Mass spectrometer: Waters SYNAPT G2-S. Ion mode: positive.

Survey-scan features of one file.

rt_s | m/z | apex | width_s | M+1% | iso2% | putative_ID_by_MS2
583 | 507.0508 | 4.7e4 | 21 | 17 | - |
583 | 197.9754 | 1.5e4 | 14 | - | - |
583 | 137.0460 | 9.8e3 | 21 | - | - |
592 | 165.9669 | 3.2e5 | 16 | - | - |
592 | 263.9434 | 6.2e4 | 12 | - | - |
592 | 361.9198 | 5.9e4 | 12 | - | - |
592 | 557.8740 | 3.3e4 | 12 | - | - |
592 | 401.8549 | 2.4e4 | 12 | - | - |
592 | 655.8516 | 2.2e4 | 12 | - | - |
592 | 695.7854 | 1.7e4 | 12 | - | - |
592 | 459.8965 | 1.6e4 | 12 | - | - |
592 | 499.8317 | 1.5e4 | 12 | - | - |
592 | 559.8721 | 1.5e4 | 12 | - | - |
592 | 597.8082 | 1.4e4 | 12 | - | - |
592 | 724.8102 | 1.3e4 | 16 | - | - |
592 | 657.8497 | 1.2e4 | 12 | - | - |
592 | 319.9092 | 1.1e4 | 12 | - | - |
592 | 515.8627 | 1.0e4 | 12 | - | - |
592 | 822.7867 | 9.8e3 | 16 | - | - |
596 | 162.1129 | 2.8e5 | 12 | 7 | - |
596 | 200.0683 | 4.9e4 | 12 | - | - |
596 | 103.0394 | 2.2e4 | 12 | - | - |
596 | 835.6940 | 1.0e4 | 17 | - | - |
596 | 140.9952 | 1.0e4 | 16 | - | - |
599 | 176.8754 | 1.2e6 | 30 | 1 | 19 |
599 | 136.9406 | 2.5e5 | 21 | 2 | 13 |
599 | 332.8937 | 2.1e5 | 16 | 6 | 26 |
599 | 234.9171 | 1.8e5 | 16 | 4 | 20 |
599 | 528.8472 | 9.6e4 | 12 | 13 | 43 |
599 | 372.8285 | 7.3e4 | 16 | 6 | 32 |
599 | 666.7585 | 5.7e4 | 12 | 15 | 58 |
599 | 470.8053 | 4.8e4 | 16 | 10 | 43 |
599 | 568.7823 | 4.3e4 | 16 | - | - |
599 | 626.8251 | 4.1e4 | 17 | - | - |
599 | 764.7355 | 4.0e4 | 12 | - | - |
599 | 804.6700 | 3.6e4 | 12 | 31 | 83 |
599 | 766.7336 | 2.8e4 | 12 | 17 | 31 |
599 | 570.7807 | 2.3e4 | 16 | - | - |
599 | 628.8214 | 2.2e4 | 12 | - | - |
599 | 290.8832 | 2.1e4 | 16 | - | - |
599 | 486.8373 | 2.0e4 | 17 | - | - |
599 | 412.7635 | 2.0e4 | 16 | - | - |
599 | 510.7402 | 1.7e4 | 16 | - | - |
599 | 706.6928 | 1.6e4 | 12 | - | - |
599 | 330.8182 | 1.3e4 | 21 | - | - |
599 | 180.8718 | 1.3e4 | 30 | - | - |
599 | 388.8597 | 1.3e4 | 12 | - | - |
599 | 241.9646 | 1.3e4 | 16 | - | - |
599 | 708.6919 | 1.3e4 | 12 | - | - |
599 | 624.7483 | 1.2e4 | 16 | - | - |
599 | 610.7148 | 1.2e4 | 16 | - | - |
599 | 428.7945 | 1.1e4 | 16 | - | - |
599 | 132.0772 | 1.1e4 | 12 | - | - |
599 | 488.8351 | 1.0e4 | 21 | - | - |
599 | 808.6655 | 1.0e4 | 12 | - | - |
604 | 314.7867 | 1.9e4 | 38 | - | - |
608 | 232.9014 | 5.7e4 | 12 | - | - |
608 | 350.0148 | 1.3e4 | 12 | - | - |
608 | 272.9771 | 1.0e4 | 17 | - | - |
613 | 371.1123 | 2.3e4 | 14 | - | - |
613 | 190.1436 | 1.8e4 | 17 | - | - |
617 | 378.0986 | 1.1e4 | 12 | - | - |
617 | 381.0787 | 9.5e3 | 12 | - | - |
622 | 304.1751 | 3.4e5 | 12 | - | - |
622 | 821.3283 | 9.4e3 | 16 | - | - |
625 | 385.1281 | 5.3e5 | 12 | 15 | 6 | C14H21N6O5S+
625 | 236.0795 | 1.8e5 | 21 | 11 | 7 |
625 | 136.0622 | 1.7e5 | 17 | 6 | - |
625 | 222.9882 | 1.3e5 | 12 | - | - |
625 | 250.0743 | 1.2e5 | 12 | - | - |
625 | 134.0274 | 8.2e4 | 12 | - | - |
625 | 130.0503 | 7.3e4 | 17 | 6 | - |
625 | 422.1049 | 7.1e4 | 17 | 12 | - |
625 | 369.2486 | 1.5e4 | 38 | 25 | - |
629 | 588.1891 | 1.4e5 | 12 | 26 | 12 |
629 | 359.2032 | 7.7e4 | 12 | 17 | - |
629 | 229.1546 | 2.2e4 | 16 | - | - |
629 | 333.0691 | 1.3e4 | 12 | - | - |
634 | 273.1079 | 5.2e4 | 14 | - | - |
634 | 244.0749 | 4.1e4 | 14 | - | - |
634 | 231.9884 | 1.1e4 | 17 | - | - |
638 | 146.1180 | 1.9e5 | 12 | - | - |
638 | 332.1698 | 1.8e5 | 17 | - | - |
638 | 110.0717 | 1.0e5 | 22 | - | - |
638 | 156.0772 | 5.1e4 | 22 | - | - |
638 | 347.0847 | 4.9e4 | 17 | - | - |
638 | 104.1075 | 3.0e4 | 17 | - | - |
638 | 291.1181 | 1.2e4 | 17 | - | - |
638 | 598.1713 | 1.0e4 | 17 | - | - |
638 | 203.1392 | 9.3e3 | 17 | - | - |
643 | 290.1599 | 4.2e6 | 17 | 14 | - |
643 | 288.1435 | 3.0e4 | 12 | - | - |
643 | 350.0837 | 2.9e4 | 17 | 15 | - |
643 | 233.1130 | 1.5e4 | 26 | - | - |
643 | 216.0866 | 1.5e4 | 17 | - | - |
643 | 268.0512 | 1.1e4 | 56 | 12 | - |
646 | 270.0639 | 5.4e4 | 17 | - | - |
646 | 488.0822 | 2.9e4 | 14 | - | - |
646 | 484.1064 | 1.5e4 | 33 | - | - |
651 | 334.1857 | 2.3e5 | 12 | - | - |
